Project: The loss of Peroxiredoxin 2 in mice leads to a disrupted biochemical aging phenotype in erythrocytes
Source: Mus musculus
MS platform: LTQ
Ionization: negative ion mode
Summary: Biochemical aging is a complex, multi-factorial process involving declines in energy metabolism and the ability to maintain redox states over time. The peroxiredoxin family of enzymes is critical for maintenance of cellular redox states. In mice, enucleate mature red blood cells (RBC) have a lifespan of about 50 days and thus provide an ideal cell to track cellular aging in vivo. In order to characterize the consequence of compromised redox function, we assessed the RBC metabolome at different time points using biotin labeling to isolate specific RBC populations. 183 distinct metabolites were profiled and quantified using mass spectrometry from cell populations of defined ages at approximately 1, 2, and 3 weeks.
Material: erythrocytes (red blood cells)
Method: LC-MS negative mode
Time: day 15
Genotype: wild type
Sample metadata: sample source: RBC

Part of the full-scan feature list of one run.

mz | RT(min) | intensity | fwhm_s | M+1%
268.1 | 3.47 | 1.5e3 | 2 | -
455.8 | 3.48 | 1.6e3 | 8 | -
474.4 | 3.48 | 1.4e3 | 3 | -
354.9 | 3.48 | 1.3e3 | 11 | -
136.2 | 3.48 | 8.6e3 | 5 | -
490.7 | 3.48 | 1.5e3 | 9 | -
392.7 | 3.48 | 1.4e3 | 10 | -
516.4 | 3.48 | 1.4e3 | 4 | -
344.8 | 3.48 | 1.3e3 | 7 | -
502.4 | 3.49 | 1.9e3 | 4 | -
378.7 | 3.49 | 1.6e3 | 10 | -
525.9 | 3.49 | 1.4e3 | 4 | 47
228.3 | 3.50 | 5.5e3 | 8 | -
315.1 | 3.50 | 2.2e3 | 5 | -
431.2 | 3.50 | 2.1e3 | 7 | -
329.8 | 3.50 | 1.6e3 | 5 | -
884.2 | 3.50 | 1.4e3 | 3 | 62
294.3 | 3.50 | 1.3e3 | 4 | -
338.7 | 3.50 | 1.3e3 | 9 | -
443.7 | 3.51 | 1.9e3 | 6 | -
206.2 | 3.51 | 1.9e3 | 6 | -
482.5 | 3.51 | 1.9e3 | 2 | -
474.7 | 3.51 | 1.8e3 | 4 | -
417.8 | 3.51 | 1.7e3 | 2 | -
268.4 | 3.51 | 1.5e3 | 5 | -
323.2 | 3.51 | 1.5e3 | 6 | -
433.0 | 3.51 | 1.3e3 | 2 | -
314.4 | 3.51 | 2.1e3 | 5 | -
226.2 | 3.51 | 1.9e3 | 3 | -
761.0 | 3.51 | 1.3e3 | 4 | -
546.1 | 3.52 | 1.5e3 | 2 | -
312.7 | 3.53 | 3.5e3 | 5 | -
867.5 | 3.53 | 1.5e3 | 2 | -
372.8 | 3.54 | 3.3e3 | 11 | -
440.7 | 3.54 | 2.9e3 | 10 | -
456.2 | 3.54 | 2.0e3 | 7 | -
612.3 | 3.54 | 1.4e3 | 4 | -
518.3 | 3.54 | 1.3e3 | 5 | -
441.4 | 3.55 | 2.3e3 | 5 | -
345.8 | 3.55 | 1.6e3 | 2 | -
430.0 | 3.55 | 1.5e3 | 7 | -
350.0 | 3.55 | 1.5e3 | 10 | -
202.3 | 3.55 | 4.3e3 | 4 | -
366.3 | 3.55 | 1.4e3 | 5 | -
364.3 | 3.56 | 4.1e3 | 42 | -
365.2 | 3.56 | 2.6e3 | 6 | -
417.0 | 3.56 | 1.8e3 | 5 | -
570.5 | 3.57 | 1.9e3 | 2 | -
286.9 | 3.58 | 1.9e3 | 5 | -
460.5 | 3.58 | 1.3e3 | 5 | -
221.2 | 3.58 | 4.1e3 | 2 | -
328.4 | 3.58 | 2.8e3 | 3 | -
322.9 | 3.58 | 1.5e3 | 3 | -
418.4 | 3.59 | 2.9e3 | 6 | -
312.4 | 3.59 | 2.7e3 | 27 | -
220.3 | 3.59 | 2.3e3 | 5 | -
434.3 | 3.59 | 2.0e3 | 10 | -
338.4 | 3.59 | 1.7e3 | 5 | -
339.6 | 3.59 | 1.5e3 | 6 | -
484.9 | 3.59 | 1.5e3 | 3 | -
354.3 | 3.59 | 1.3e3 | 6 | -
490.3 | 3.59 | 1.3e3 | 6 | -
316.6 | 3.60 | 4.1e3 | 15 | -
520.8 | 3.60 | 1.3e3 | 5 | -
469.1 | 3.61 | 5.1e3 | 2 | 30
250.3 | 3.61 | 3.5e3 | 5 | -
275.0 | 3.61 | 2.5e3 | 14 | -
174.2 | 3.61 | 2.3e3 | 7 | -
352.7 | 3.61 | 1.6e3 | 6 | -
286.3 | 3.61 | 1.5e3 | 2 | -
491.3 | 3.61 | 1.5e3 | 2 | -
464.4 | 3.61 | 1.4e3 | 1 | -
242.2 | 3.61 | 4.5e3 | 5 | -
303.8 | 3.61 | 2.9e3 | 2 | -
330.2 | 3.61 | 2.6e3 | 8 | -
419.3 | 3.61 | 1.5e3 | 4 | -
345.2 | 3.61 | 1.4e3 | 3 | -
312.7 | 3.62 | 3.5e3 | 2 | -
440.5 | 3.62 | 2.4e3 | 8 | -
396.0 | 3.62 | 1.8e3 | 4 | -
340.6 | 3.62 | 1.6e3 | 6 | -
487.4 | 3.62 | 1.3e3 | 4 | -
356.6 | 3.63 | 3.3e3 | 18 | -
432.6 | 3.63 | 1.9e3 | 7 | -
462.6 | 3.63 | 1.9e3 | 8 | -
398.8 | 3.63 | 1.8e3 | 1 | -
514.5 | 3.63 | 1.7e3 | 4 | -
505.9 | 3.63 | 1.7e3 | 5 | -
328.1 | 3.63 | 1.6e3 | 11 | -
553.4 | 3.63 | 1.5e3 | 4 | 57
450.6 | 3.63 | 1.4e3 | 5 | -
224.2 | 3.64 | 3.1e3 | 3 | -
386.6 | 3.64 | 1.4e3 | 8 | -
414.3 | 3.64 | 1.3e3 | 6 | -
374.6 | 3.64 | 2.0e3 | 4 | -
524.2 | 3.64 | 1.7e3 | 7 | -
462.0 | 3.64 | 1.7e3 | 3 | -
429.3 | 3.64 | 1.3e3 | 4 | -
686.5 | 3.64 | 1.3e3 | 3 | -
144.3 | 3.65 | 9.0e3 | 13 | -
